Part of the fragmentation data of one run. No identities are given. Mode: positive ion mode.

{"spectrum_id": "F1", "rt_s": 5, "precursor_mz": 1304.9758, "mz": [1304.971, 949.689, 713.939, 712.972, 711.960, 704.960, 703.956, 702.959, 701.959, 701.830, 685.951, 684.951, 683.951, 681.956, 622.022, 619.931, 601.971, 559.555], "intensity": [17, 4, 7, 7, 8, 8, 50, 21, 100, 5, 9, 6, 26, 7, 5, 5, 4, 4]}

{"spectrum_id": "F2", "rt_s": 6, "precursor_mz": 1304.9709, "mz": [1304.975, 713.952, 712.946, 711.955, 704.966, 703.960, 703.878, 702.955, 701.963, 686.939, 685.954, 683.946, 681.952, 602.016, 582.023, 367.217, 329.784, 207.104], "intensity": [28, 7, 6, 13, 11, 55, 5, 17, 100, 6, 7, 26, 6, 5, 9, 4, 4, 4]}

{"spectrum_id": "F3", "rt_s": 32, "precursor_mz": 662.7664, "mz": [622.029, 377.204, 292.101, 275.092, 274.091, 256.082, 215.055, 214.070, 204.088, 197.045, 196.059, 189.122, 186.076, 167.035, 151.036, 138.054, 126.054, 121.028], "intensity": [17, 27, 26, 17, 100, 32, 22, 15, 34, 46, 25, 39, 32, 35, 18, 16, 19, 25]}

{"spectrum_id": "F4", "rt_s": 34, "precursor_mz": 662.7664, "mz": [377.201, 366.134, 292.103, 275.094, 274.091, 270.143, 256.081, 204.086, 197.046, 196.062, 189.125, 186.076, 179.038, 167.034, 154.054, 144.069, 126.054, 121.027], "intensity": [22, 19, 41, 21, 100, 44, 36, 57, 44, 22, 32, 34, 20, 59, 19, 29, 24, 22]}

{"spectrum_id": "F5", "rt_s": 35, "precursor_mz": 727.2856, "mz": [506.245, 417.198, 399.186, 366.133, 300.117, 292.104, 275.094, 274.091, 256.083, 215.056, 214.070, 204.087, 197.043, 196.063, 186.075, 167.034, 138.057, 126.054], "intensity": [19, 11, 16, 10, 17, 29, 13, 100, 22, 10, 10, 14, 31, 11, 13, 29, 12, 11]}

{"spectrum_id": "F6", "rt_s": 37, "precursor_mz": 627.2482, "mz": [624.035, 292.098, 275.100, 274.092, 256.080, 232.079, 214.069, 204.086, 197.045, 186.077, 179.035, 172.061, 168.039, 167.034, 144.065, 138.055, 126.055, 121.028], "intensity": [28, 14, 17, 100, 15, 20, 17, 58, 32, 38, 13, 13, 14, 35, 20, 16, 34, 39]}

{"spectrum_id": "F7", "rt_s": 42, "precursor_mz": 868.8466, "mz": [790.368, 789.361, 603.299, 573.248, 555.243, 537.231, 369.179, 292.102, 275.097, 274.091, 256.078, 215.055, 214.068, 204.086, 197.045, 186.071, 167.033, 138.054], "intensity": [12, 27, 19, 32, 20, 15, 13, 33, 20, 100, 12, 10, 10, 30, 14, 17, 22, 19]}

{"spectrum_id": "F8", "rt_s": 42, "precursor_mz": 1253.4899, "mz": [1253.479, 948.330, 801.339, 800.335, 657.236, 509.244, 496.185, 495.182, 366.136, 348.104, 306.165, 292.103, 274.090, 204.087, 186.075, 168.064, 138.055, 126.055], "intensity": [10, 11, 9, 26, 21, 18, 11, 35, 18, 9, 46, 56, 63, 100, 17, 12, 11, 19]}

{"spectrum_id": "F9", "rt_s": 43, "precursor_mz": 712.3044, "mz": [680.365, 679.360, 476.283, 348.101, 292.105, 275.095, 274.093, 256.081, 215.142, 204.086, 197.044, 186.077, 167.035, 166.087, 144.068, 138.055, 126.054, 120.080], "intensity": [26, 45, 33, 15, 26, 13, 100, 22, 12, 30, 12, 15, 18, 23, 11, 12, 14, 23]}

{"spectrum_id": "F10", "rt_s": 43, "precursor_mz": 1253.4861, "mz": [1253.490, 801.346, 800.338, 657.230, 509.240, 496.185, 495.181, 366.139, 306.165, 292.102, 275.096, 274.090, 205.089, 204.087, 189.088, 186.076, 168.065, 126.055], "intensity": [14, 12, 22, 18, 19, 12, 62, 12, 50, 45, 16, 65, 15, 100, 19, 26, 13, 12]}

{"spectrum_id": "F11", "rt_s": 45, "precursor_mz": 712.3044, "mz": [680.367, 679.359, 479.253, 476.281, 293.106, 292.102, 274.091, 256.086, 232.080, 215.055, 204.085, 197.042, 186.078, 179.033, 168.064, 167.033, 144.068, 138.055], "intensity": [19, 84, 13, 45, 16, 28, 100, 13, 12, 20, 25, 23, 28, 17, 14, 26, 14, 18]}

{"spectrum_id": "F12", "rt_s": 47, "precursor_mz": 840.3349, "mz": [733.344, 732.343, 622.027, 516.226, 498.221, 292.102, 274.091, 238.068, 232.085, 217.119, 204.084, 197.046, 196.062, 186.076, 172.063, 167.035, 138.054, 121.028], "intensity": [19, 38, 9, 22, 15, 26, 100, 10, 10, 22, 22, 21, 9, 11, 10, 29, 9, 12]}

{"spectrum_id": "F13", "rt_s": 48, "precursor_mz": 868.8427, "mz": [790.362, 789.362, 603.298, 573.253, 555.240, 537.236, 369.171, 292.101, 275.094, 274.092, 217.118, 215.056, 204.085, 197.045, 186.075, 179.033, 168.066, 167.034], "intensity": [10, 17, 12, 22, 21, 8, 8, 29, 16, 100, 16, 10, 24, 15, 12, 11, 7, 21]}

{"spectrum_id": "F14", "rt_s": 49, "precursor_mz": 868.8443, "mz": [790.367, 789.363, 604.307, 603.302, 573.248, 555.239, 292.102, 275.092, 274.092, 232.083, 217.117, 204.087, 197.044, 196.060, 186.073, 168.037, 167.034, 121.029], "intensity": [8, 25, 6, 14, 21, 15, 28, 15, 100, 11, 20, 14, 13, 7, 6, 7, 17, 6]}

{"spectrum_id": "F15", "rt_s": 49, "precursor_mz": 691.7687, "mz": [495.177, 435.205, 399.189, 292.101, 274.091, 256.079, 232.080, 219.133, 215.058, 204.086, 201.125, 197.045, 186.077, 179.034, 167.032, 138.056, 126.054, 121.028], "intensity": [15, 33, 12, 36, 100, 12, 16, 23, 18, 32, 17, 20, 14, 13, 25, 18, 14, 21]}

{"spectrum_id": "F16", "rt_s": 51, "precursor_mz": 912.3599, "mz": [877.396, 876.394, 660.282, 642.276, 624.250, 603.301, 292.101, 275.094, 274.093, 256.079, 232.080, 215.058, 204.086, 197.045, 186.077, 179.034, 168.064, 167.033], "intensity": [16, 31, 26, 8, 8, 12, 26, 18, 100, 16, 9, 11, 25, 12, 11, 10, 9, 15]}

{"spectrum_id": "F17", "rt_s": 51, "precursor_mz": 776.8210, "mz": [605.314, 516.263, 488.267, 417.198, 399.189, 292.101, 275.090, 274.091, 256.080, 232.083, 215.058, 204.085, 197.046, 196.060, 167.034, 138.056, 126.054, 121.027], "intensity": [36, 21, 13, 18, 19, 30, 17, 100, 24, 13, 11, 33, 34, 12, 23, 16, 11, 23]}

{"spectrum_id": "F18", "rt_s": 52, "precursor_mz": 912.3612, "mz": [877.395, 876.393, 661.289, 660.280, 642.273, 624.260, 603.296, 292.103, 275.097, 274.092, 256.082, 232.080, 217.118, 204.086, 197.046, 186.076, 179.034, 167.034], "intensity": [13, 42, 10, 34, 15, 11, 9, 39, 18, 100, 15, 9, 9, 22, 24, 10, 11, 19]}

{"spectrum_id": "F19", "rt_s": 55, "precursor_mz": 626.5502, "mz": [624.034, 623.031, 541.008, 292.099, 275.095, 274.092, 232.081, 204.086, 197.045, 186.076, 179.033, 168.066, 167.033, 151.037, 144.065, 138.054, 126.054, 121.026], "intensity": [81, 100, 16, 17, 14, 56, 13, 16, 34, 28, 16, 13, 23, 13, 19, 34, 23, 18]}

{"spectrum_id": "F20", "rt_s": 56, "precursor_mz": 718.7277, "mz": [692.204, 489.126, 459.110, 428.095, 427.093, 426.163, 397.076, 292.104, 274.091, 232.083, 215.060, 204.085, 197.042, 186.076, 179.034, 168.034, 151.038, 126.053], "intensity": [21, 13, 14, 14, 16, 18, 24, 19, 100, 17, 13, 31, 15, 31, 19, 13, 15, 18]}

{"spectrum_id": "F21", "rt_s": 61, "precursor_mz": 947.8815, "mz": [731.322, 603.303, 366.142, 292.106, 275.097, 274.090, 256.083, 217.118, 214.071, 204.083, 197.047, 187.050, 186.074, 179.032, 168.067, 167.032, 138.057, 126.058], "intensity": [24, 23, 28, 47, 34, 100, 22, 13, 21, 50, 18, 15, 22, 21, 29, 22, 18, 13]}

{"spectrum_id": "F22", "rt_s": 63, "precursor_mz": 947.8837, "mz": [732.321, 731.318, 713.309, 603.296, 354.174, 293.111, 292.105, 274.092, 256.078, 217.118, 214.072, 204.085, 197.046, 186.076, 168.069, 167.033, 138.055, 126.053], "intensity": [10, 27, 15, 12, 10, 10, 35, 100, 16, 9, 10, 31, 27, 10, 14, 19, 14, 13]}

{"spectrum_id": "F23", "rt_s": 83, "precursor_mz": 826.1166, "mz": [624.038, 623.028, 622.028, 540.008, 477.984, 324.137, 304.033, 206.105, 205.096, 204.089, 189.074, 188.071, 159.099, 146.062, 138.057, 126.055, 106.064, 86.096], "intensity": [4, 17, 100, 3, 3, 6, 4, 4, 9, 7, 5, 54, 3, 9, 3, 3, 3, 3]}

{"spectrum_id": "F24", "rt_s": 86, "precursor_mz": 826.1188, "mz": [623.032, 622.953, 622.026, 539.997, 307.107, 304.034, 274.091, 232.083, 215.086, 205.096, 204.088, 189.076, 188.071, 186.078, 160.086, 159.091, 146.057, 132.078], "intensity": [16, 3, 100, 4, 4, 5, 4, 3, 3, 14, 5, 7, 41, 4, 3, 4, 7, 4]}

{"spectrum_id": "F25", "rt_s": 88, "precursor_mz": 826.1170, "mz": [624.031, 623.032, 622.028, 540.005, 432.154, 400.660, 324.140, 304.034, 274.092, 206.097, 205.097, 190.069, 189.074, 188.071, 186.078, 172.067, 159.089, 146.061], "intensity": [4, 16, 100, 4, 3, 3, 4, 5, 3, 5, 7, 3, 7, 36, 4, 3, 3, 7]}

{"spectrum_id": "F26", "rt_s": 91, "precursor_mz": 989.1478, "mz": [369.133, 368.126, 325.138, 324.137, 308.109, 307.109, 279.115, 262.084, 250.092, 209.091, 191.084, 189.068, 175.087, 174.058, 160.043, 151.086, 147.092, 106.064], "intensity": [7, 36, 12, 100, 12, 42, 18, 6, 6, 9, 10, 10, 19, 19, 14, 12, 7, 9]}

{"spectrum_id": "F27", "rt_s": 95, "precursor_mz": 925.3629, "mz": [535.280, 534.275, 495.181, 368.125, 325.138, 324.137, 316.152, 307.111, 292.102, 279.117, 274.091, 209.092, 204.086, 189.085, 186.076, 175.087, 174.056, 151.087], "intensity": [14, 41, 12, 27, 14, 100, 10, 32, 15, 12, 32, 10, 31, 9, 12, 14, 11, 9]}

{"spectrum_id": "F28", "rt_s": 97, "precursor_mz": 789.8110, "mz": [632.292, 631.289, 431.211, 345.186, 344.181, 292.102, 275.094, 274.091, 256.082, 227.100, 215.056, 214.071, 204.088, 197.046, 186.074, 179.038, 167.035, 121.027], "intensity": [15, 30, 24, 17, 79, 27, 10, 100, 12, 20, 12, 12, 21, 15, 10, 12, 22, 14]}

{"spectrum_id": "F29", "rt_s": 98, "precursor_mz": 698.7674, "mz": [446.261, 316.132, 292.100, 275.096, 274.091, 256.078, 247.111, 228.134, 219.131, 215.055, 214.069, 204.086, 197.044, 186.077, 179.033, 167.035, 151.038, 126.055], "intensity": [16, 25, 31, 15, 100, 19, 18, 16, 11, 16, 13, 23, 31, 20, 16, 31, 13, 14]}

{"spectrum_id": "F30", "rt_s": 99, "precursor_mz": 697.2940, "mz": [449.204, 446.259, 428.249, 316.130, 292.102, 275.094, 274.092, 247.111, 214.071, 204.086, 197.045, 196.060, 186.077, 185.092, 179.033, 167.034, 126.055, 121.028], "intensity": [13, 16, 11, 18, 24, 16, 100, 13, 15, 44, 33, 17, 18, 17, 15, 29, 14, 16]}

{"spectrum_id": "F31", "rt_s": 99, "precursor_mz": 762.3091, "mz": [535.282, 534.275, 334.108, 316.144, 316.102, 306.161, 292.100, 275.096, 274.092, 256.081, 204.087, 197.045, 196.061, 189.087, 186.077, 179.033, 167.031, 121.027], "intensity": [15, 40, 15, 15, 55, 21, 17, 20, 100, 28, 20, 45, 23, 20, 21, 31, 18, 22]}

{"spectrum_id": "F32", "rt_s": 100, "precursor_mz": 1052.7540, "mz": [495.180, 366.137, 324.134, 292.102, 275.095, 274.091, 256.080, 215.054, 204.087, 197.045, 196.063, 186.076, 179.034, 168.064, 167.032, 138.053, 126.055, 121.028], "intensity": [11, 12, 10, 28, 14, 100, 9, 10, 34, 9, 6, 27, 9, 8, 9, 8, 6, 10]}

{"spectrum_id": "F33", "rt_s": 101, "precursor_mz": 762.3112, "mz": [535.279, 534.275, 498.256, 417.199, 399.184, 334.111, 316.102, 306.167, 292.101, 274.091, 229.118, 204.087, 201.123, 197.044, 196.061, 189.087, 179.033, 167.035], "intensity": [14, 50, 13, 13, 15, 20, 41, 19, 24, 100, 15, 22, 14, 22, 15, 28, 36, 31]}

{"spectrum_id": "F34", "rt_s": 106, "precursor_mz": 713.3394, "mz": [657.361, 656.357, 559.309, 292.101, 275.096, 274.091, 211.144, 204.086, 197.045, 196.061, 186.075, 183.149, 179.032, 167.035, 144.064, 138.055, 126.054, 121.027], "intensity": [29, 51, 25, 25, 14, 100, 24, 50, 29, 16, 36, 24, 18, 43, 16, 19, 30, 25]}

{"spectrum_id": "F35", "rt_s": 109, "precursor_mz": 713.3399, "mz": [656.364, 350.115, 308.198, 292.102, 274.091, 204.085, 197.045, 196.058, 192.048, 186.077, 183.151, 179.033, 174.055, 167.033, 160.043, 126.054, 121.030, 106.065], "intensity": [42, 81, 27, 34, 100, 36, 32, 25, 77, 32, 23, 30, 54, 36, 50, 29, 29, 78]}

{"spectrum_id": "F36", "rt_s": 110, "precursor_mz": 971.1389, "mz": [624.032, 623.030, 622.029, 352.113, 351.119, 350.116, 333.089, 305.095, 211.072, 193.052, 192.048, 191.080, 174.055, 164.052, 160.042, 114.001, 107.068, 106.065], "intensity": [2, 13, 100, 3, 7, 36, 4, 2, 4, 2, 19, 2, 16, 2, 14, 2, 2, 22]}

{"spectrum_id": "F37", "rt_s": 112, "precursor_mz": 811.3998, "mz": [752.438, 751.434, 650.388, 292.102, 275.096, 274.092, 256.082, 215.139, 215.055, 211.143, 204.086, 197.044, 186.077, 167.033, 144.065, 138.055, 126.055, 121.029], "intensity": [12, 20, 10, 28, 11, 100, 14, 24, 10, 11, 57, 17, 35, 18, 12, 14, 25, 12]}

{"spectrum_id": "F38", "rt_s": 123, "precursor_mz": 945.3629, "mz": [865.402, 499.288, 498.286, 481.280, 480.276, 464.268, 463.269, 462.266, 352.116, 351.118, 350.116, 337.251, 192.084, 191.081, 162.039, 161.045, 160.043, 114.036], "intensity": [2, 2, 7, 3, 10, 2, 7, 28, 2, 8, 46, 5, 1, 11, 3, 7, 100, 4]}

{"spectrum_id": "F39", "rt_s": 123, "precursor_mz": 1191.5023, "mz": [1111.544, 1033.592, 1032.589, 1031.587, 1014.581, 1013.576, 517.299, 516.297, 500.289, 499.289, 498.287, 482.274, 481.279, 480.277, 464.267, 463.269, 462.266, 337.251], "intensity": [8, 5, 7, 12, 9, 13, 5, 14, 5, 20, 70, 5, 24, 78, 7, 34, 100, 14]}

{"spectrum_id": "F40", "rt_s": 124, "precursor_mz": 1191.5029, "mz": [1033.588, 1032.582, 1031.598, 1013.579, 516.295, 500.285, 499.294, 498.288, 482.278, 481.279, 480.276, 478.255, 464.264, 463.270, 462.266, 338.254, 337.254, 319.240], "intensity": [6, 13, 9, 6, 19, 6, 16, 40, 7, 33, 87, 8, 12, 18, 100, 5, 15, 7]}

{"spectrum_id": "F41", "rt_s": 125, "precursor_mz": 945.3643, "mz": [863.510, 512.273, 499.268, 498.278, 494.257, 482.278, 481.278, 480.277, 476.238, 463.267, 462.266, 430.220, 344.150, 338.252, 337.249, 160.042, 159.120, 126.023], "intensity": [14, 20, 12, 26, 12, 20, 28, 100, 14, 31, 51, 33, 18, 12, 28, 23, 13, 26]}

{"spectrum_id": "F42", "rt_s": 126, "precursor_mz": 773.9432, "mz": [499.290, 498.287, 482.278, 481.280, 480.277, 464.268, 463.269, 462.266, 450.266, 356.265, 355.262, 338.255, 337.252, 319.241, 208.063, 161.132, 159.117, 126.022], "intensity": [3, 10, 9, 27, 100, 4, 16, 48, 4, 4, 15, 5, 24, 5, 3, 4, 5, 42]}

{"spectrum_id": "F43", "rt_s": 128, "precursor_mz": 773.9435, "mz": [499.291, 498.284, 482.278, 481.279, 480.277, 464.268, 463.269, 462.266, 356.266, 355.262, 338.254, 337.252, 319.240, 208.064, 175.148, 161.131, 159.117, 126.022], "intensity": [4, 12, 8, 32, 100, 5, 17, 58, 5, 21, 8, 25, 8, 6, 4, 5, 6, 56]}

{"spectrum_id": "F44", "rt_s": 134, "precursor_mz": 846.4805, "mz": [516.298, 499.287, 498.288, 481.281, 480.277, 464.268, 463.269, 462.266, 338.255, 337.252, 331.189, 319.242, 285.185, 267.174, 227.143, 209.132, 208.062, 126.022], "intensity": [3, 4, 13, 5, 28, 8, 26, 100, 8, 25, 7, 6, 3, 12, 3, 2, 3, 3]}

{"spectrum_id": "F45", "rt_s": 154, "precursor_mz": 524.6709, "mz": [333.089, 287.083, 259.072, 251.117, 241.062, 214.068, 213.066, 208.108, 201.065, 191.080, 189.067, 173.070, 165.092, 163.086, 160.043, 118.064, 114.036, 106.065], "intensity": [41, 11, 30, 8, 7, 7, 7, 7, 14, 12, 7, 14, 12, 11, 100, 7, 23, 40]}

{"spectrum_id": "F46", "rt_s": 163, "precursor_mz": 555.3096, "mz": [555.308, 333.202, 253.198, 213.165, 199.148, 189.163, 184.074, 183.063, 159.117, 147.117, 145.103, 144.101, 133.100, 130.086, 130.049, 122.028, 119.088, 85.029], "intensity": [100, 22, 25, 22, 22, 41, 18, 25, 21, 28, 22, 38, 23, 37, 24, 22, 20, 32]}

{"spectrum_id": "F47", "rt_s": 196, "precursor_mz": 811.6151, "mz": [516.305, 496.330, 495.326, 495.261, 494.322, 477.315, 476.314, 319.287, 318.296, 311.258, 265.253, 258.108, 185.076, 184.073, 165.090, 125.000, 105.111, 104.107], "intensity": [2, 5, 23, 2, 100, 2, 8, 2, 3, 2, 2, 3, 8, 81, 3, 4, 3, 31]}

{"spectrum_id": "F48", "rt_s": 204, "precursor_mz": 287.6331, "mz": [274.018, 256.002, 254.003, 252.954, 240.094, 237.994, 227.201, 226.940, 214.938, 211.978, 206.937, 196.930, 188.921, 184.074, 124.998, 104.105, 95.088, 86.101], "intensity": [30, 100, 19, 27, 19, 48, 22, 22, 89, 24, 27, 66, 34, 58, 52, 46, 37, 18]}

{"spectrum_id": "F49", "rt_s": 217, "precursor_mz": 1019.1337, "mz": [1019.135, 654.361, 653.358, 551.263, 550.260, 520.328, 519.325, 518.320, 510.358, 498.344, 497.342, 496.340, 478.329, 460.250, 459.249, 184.074, 105.110, 104.107], "intensity": [14, 4, 13, 3, 10, 4, 8, 6, 4, 4, 22, 100, 10, 3, 5, 44, 4, 49]}

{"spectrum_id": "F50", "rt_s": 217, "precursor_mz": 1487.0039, "mz": [1258.321, 994.671, 993.679, 992.673, 991.672, 991.512, 600.440, 599.440, 518.324, 511.335, 510.358, 498.346, 497.344, 496.339, 478.328, 186.074, 184.074, 104.106], "intensity": [1, 3, 10, 22, 40, 3, 1, 3, 4, 1, 5, 8, 25, 100, 4, 1, 12, 11]}

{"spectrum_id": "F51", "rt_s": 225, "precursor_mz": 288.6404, "mz": [274.014, 270.969, 257.002, 256.004, 252.954, 240.956, 237.994, 232.950, 214.941, 208.928, 206.931, 196.929, 188.924, 184.074, 178.918, 170.915, 125.000, 104.107], "intensity": [23, 26, 18, 86, 34, 27, 35, 28, 100, 21, 18, 39, 47, 48, 19, 39, 23, 20]}

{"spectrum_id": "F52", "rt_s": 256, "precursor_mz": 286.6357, "mz": [269.987, 268.300, 255.966, 244.949, 226.941, 213.956, 206.935, 195.946, 195.092, 194.090, 193.952, 190.963, 188.926, 181.086, 180.081, 177.937, 170.913, 128.963], "intensity": [5, 20, 7, 15, 13, 26, 16, 18, 7, 6, 6, 12, 23, 20, 100, 5, 22, 6]}

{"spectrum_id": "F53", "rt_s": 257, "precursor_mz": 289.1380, "mz": [226.938, 216.978, 213.958, 208.932, 206.932, 195.939, 188.926, 184.073, 183.116, 181.085, 180.952, 180.081, 178.066, 170.916, 168.083, 164.986, 118.924, 96.091], "intensity": [26, 7, 7, 9, 8, 15, 22, 16, 8, 32, 7, 100, 9, 18, 7, 7, 7, 7]}

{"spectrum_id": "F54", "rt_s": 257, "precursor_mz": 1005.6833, "mz": [664.622, 547.353, 546.353, 526.377, 526.293, 525.372, 524.371, 507.356, 506.365, 506.318, 487.276, 464.321, 341.308, 258.111, 185.079, 184.074, 105.112, 104.107], "intensity": [2, 1, 3, 6, 2, 23, 100, 2, 6, 2, 2, 2, 1, 1, 3, 30, 2, 16]}

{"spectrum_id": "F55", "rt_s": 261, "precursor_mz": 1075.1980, "mz": [1071.726, 1070.707, 681.387, 578.290, 549.367, 548.359, 547.355, 546.353, 526.372, 525.374, 524.370, 490.292, 489.288, 488.281, 487.279, 185.078, 184.073, 104.107], "intensity": [9, 17, 13, 10, 10, 32, 69, 64, 8, 31, 71, 8, 19, 35, 29, 9, 53, 100]}

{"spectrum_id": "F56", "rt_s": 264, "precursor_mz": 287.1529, "mz": [268.299, 268.273, 245.086, 198.122, 196.100, 195.092, 194.081, 182.099, 181.970, 181.085, 180.080, 175.010, 157.099, 148.091, 128.892, 123.061, 106.058, 95.085], "intensity": [10, 4, 4, 4, 4, 13, 4, 4, 4, 18, 100, 5, 4, 4, 4, 5, 4, 4]}

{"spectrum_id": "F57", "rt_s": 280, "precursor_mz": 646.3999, "mz": [646.395, 628.394, 627.388, 471.369, 470.368, 469.364, 468.359, 451.349, 341.124, 217.036, 200.024, 199.021, 187.077, 181.013, 166.095, 165.091, 163.002, 155.019], "intensity": [5, 1, 3, 8, 38, 100, 3, 1, 2, 1, 1, 14, 1, 2, 2, 4, 3, 1]}

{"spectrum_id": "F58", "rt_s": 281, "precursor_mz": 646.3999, "mz": [646.396, 628.381, 627.383, 472.370, 471.371, 470.368, 469.365, 468.359, 452.356, 217.032, 200.024, 199.022, 187.073, 181.012, 166.094, 165.092, 163.002], "intensity": [8, 2, 3, 2, 7, 37, 100, 2, 2, 1, 2, 9, 2, 2, 3, 4, 2]}

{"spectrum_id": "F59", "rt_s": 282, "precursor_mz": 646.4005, "mz": [646.403, 628.385, 627.399, 472.365, 471.373, 470.367, 470.289, 469.364, 468.357, 452.353, 404.244, 199.022, 187.074, 181.008, 167.094, 166.092, 165.090, 162.998], "intensity": [5, 2, 3, 2, 6, 33, 1, 100, 3, 2, 1, 17, 2, 3, 1, 2, 4, 2]}

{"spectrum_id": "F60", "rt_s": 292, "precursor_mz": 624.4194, "mz": [622.028, 558.016, 541.008, 540.006, 477.989, 475.993, 457.980, 455.989, 415.971, 413.978, 393.969, 331.953, 290.929, 289.943, 269.938, 245.936, 166.095, 165.091], "intensity": [100, 5, 2, 16, 5, 4, 2, 2, 2, 2, 3, 3, 1, 2, 2, 1, 5, 36]}

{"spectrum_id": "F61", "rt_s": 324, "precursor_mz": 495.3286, "mz": [394.257, 340.318, 323.345, 322.347, 217.033, 199.021, 185.076, 184.073, 181.028, 167.109, 162.109, 157.008, 125.002, 116.999, 111.119, 104.104, 86.096, 86.086], "intensity": [8, 7, 17, 19, 37, 27, 15, 100, 8, 7, 9, 11, 10, 8, 7, 15, 7, 7]}

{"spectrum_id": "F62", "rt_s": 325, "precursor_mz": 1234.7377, "mz": [806.568, 780.545, 628.310, 544.493, 526.499, 494.368, 367.141, 366.139, 366.072, 295.146, 205.088, 204.086, 187.080, 186.075, 177.059, 168.065, 146.980, 133.963], "intensity": [8, 14, 8, 13, 10, 10, 28, 100, 10, 8, 11, 64, 11, 59, 9, 10, 8, 8]}

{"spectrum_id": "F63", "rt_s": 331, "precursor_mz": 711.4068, "mz": [385.174, 384.170, 383.165, 382.165, 381.157, 311.069, 301.098, 282.005, 275.090, 241.031, 206.997, 204.088, 199.138, 193.000, 184.073, 182.005, 164.984, 119.947], "intensity": [7, 15, 100, 9, 16, 9, 9, 9, 8, 7, 11, 9, 7, 8, 18, 10, 9, 7]}

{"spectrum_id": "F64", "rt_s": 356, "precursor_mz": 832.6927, "mz": [830.627, 770.483, 670.638, 653.629, 653.548, 652.622, 647.508, 366.127, 328.188, 300.284, 283.284, 282.279, 265.251, 252.265, 185.079, 184.074, 184.037, 146.980], "intensity": [8, 7, 8, 11, 8, 20, 14, 8, 7, 12, 9, 17, 11, 8, 7, 100, 9, 19]}

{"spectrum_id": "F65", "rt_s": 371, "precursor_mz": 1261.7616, "mz": [573.529, 572.521, 528.193, 368.146, 367.140, 366.138, 206.095, 205.090, 204.087, 188.081, 187.080, 186.076, 168.066, 144.065, 139.060, 138.054, 126.054, 108.044], "intensity": [4, 6, 2, 4, 14, 100, 2, 8, 78, 2, 5, 24, 6, 3, 2, 5, 6, 3]}

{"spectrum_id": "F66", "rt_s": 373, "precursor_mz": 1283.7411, "mz": [1283.744, 1125.728, 918.609, 828.557, 804.465, 780.551, 573.521, 420.042, 368.142, 367.143, 366.142, 224.110, 205.089, 204.086, 204.056, 186.078, 138.057, 126.053], "intensity": [100, 7, 5, 7, 9, 5, 6, 7, 12, 8, 38, 6, 10, 23, 7, 11, 7, 7]}

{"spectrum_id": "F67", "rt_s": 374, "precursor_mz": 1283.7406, "mz": [1283.741, 811.592, 810.651, 782.570, 721.448, 597.461, 367.148, 366.134, 366.019, 349.151, 269.195, 205.085, 204.092, 146.983], "intensity": [100, 7, 10, 6, 7, 8, 14, 31, 5, 8, 11, 7, 10, 8]}

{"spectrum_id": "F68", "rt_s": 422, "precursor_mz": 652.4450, "mz": [635.382, 437.310, 436.301, 435.299, 435.184, 419.271, 368.401, 264.270, 219.158, 218.154, 207.050, 191.143, 187.110, 184.072, 148.078, 133.081, 125.082, 100.083], "intensity": [4, 4, 18, 100, 3, 3, 4, 4, 20, 88, 3, 3, 3, 15, 4, 3, 4, 4]}

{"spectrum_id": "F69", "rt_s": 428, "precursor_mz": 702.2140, "mz": [429.090, 373.078, 372.100, 371.101, 360.031, 359.028, 356.069, 355.069, 303.020, 300.061, 299.061, 297.086, 285.011, 281.052, 225.043, 223.063, 184.074, 167.056], "intensity": [28, 20, 18, 24, 28, 85, 41, 96, 20, 28, 89, 20, 36, 20, 54, 78, 100, 43]}

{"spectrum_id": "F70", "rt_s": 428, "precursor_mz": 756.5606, "mz": [756.559, 754.530, 549.492, 185.077, 184.074, 164.992, 146.981, 125.000, 104.108, 98.984], "intensity": [26, 2, 1, 4, 100, 1, 4, 2, 2, 1]}

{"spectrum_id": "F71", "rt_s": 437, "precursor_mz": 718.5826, "mz": [556.536, 556.470, 539.523, 538.518, 538.448, 520.505, 319.301, 318.300, 300.294, 282.279, 268.268, 265.255, 264.266, 239.243, 184.073, 124.990, 98.984, 86.098], "intensity": [37, 8, 10, 50, 11, 8, 8, 24, 20, 26, 8, 17, 19, 11, 100, 12, 9, 8]}

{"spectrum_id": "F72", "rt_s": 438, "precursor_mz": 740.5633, "mz": [740.566, 738.645, 737.505, 679.493, 567.299, 514.444, 352.213, 327.201, 283.271, 260.205, 247.123, 193.051, 184.074, 164.006, 146.983, 140.978, 131.074, 85.095], "intensity": [100, 6, 11, 7, 7, 8, 7, 7, 7, 9, 7, 8, 28, 7, 6, 9, 7, 10]}

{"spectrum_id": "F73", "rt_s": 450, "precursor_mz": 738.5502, "mz": [738.548, 735.554, 664.702, 639.894, 607.388, 576.516, 465.342, 233.173, 186.084, 185.076, 184.074, 184.044, 177.120, 170.116, 146.988, 145.108, 133.083, 117.090], "intensity": [100, 5, 4, 4, 4, 4, 3, 4, 3, 5, 26, 7, 3, 3, 4, 5, 4, 4]}

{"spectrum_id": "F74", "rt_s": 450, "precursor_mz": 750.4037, "mz": [746.804, 712.378, 711.379, 711.258, 710.384, 709.378, 695.460, 694.393, 571.485, 549.491, 199.158, 185.076, 184.075, 163.110, 155.103, 146.983, 133.081, 101.067], "intensity": [5, 18, 47, 5, 67, 100, 6, 6, 5, 6, 5, 7, 75, 5, 5, 8, 5, 6]}

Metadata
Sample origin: Mus musculus
Acquired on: impact
Genotype: ApoE knockout
Material: feces
Data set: ApoE-Knockout Mice Hypoxia Antibiotics
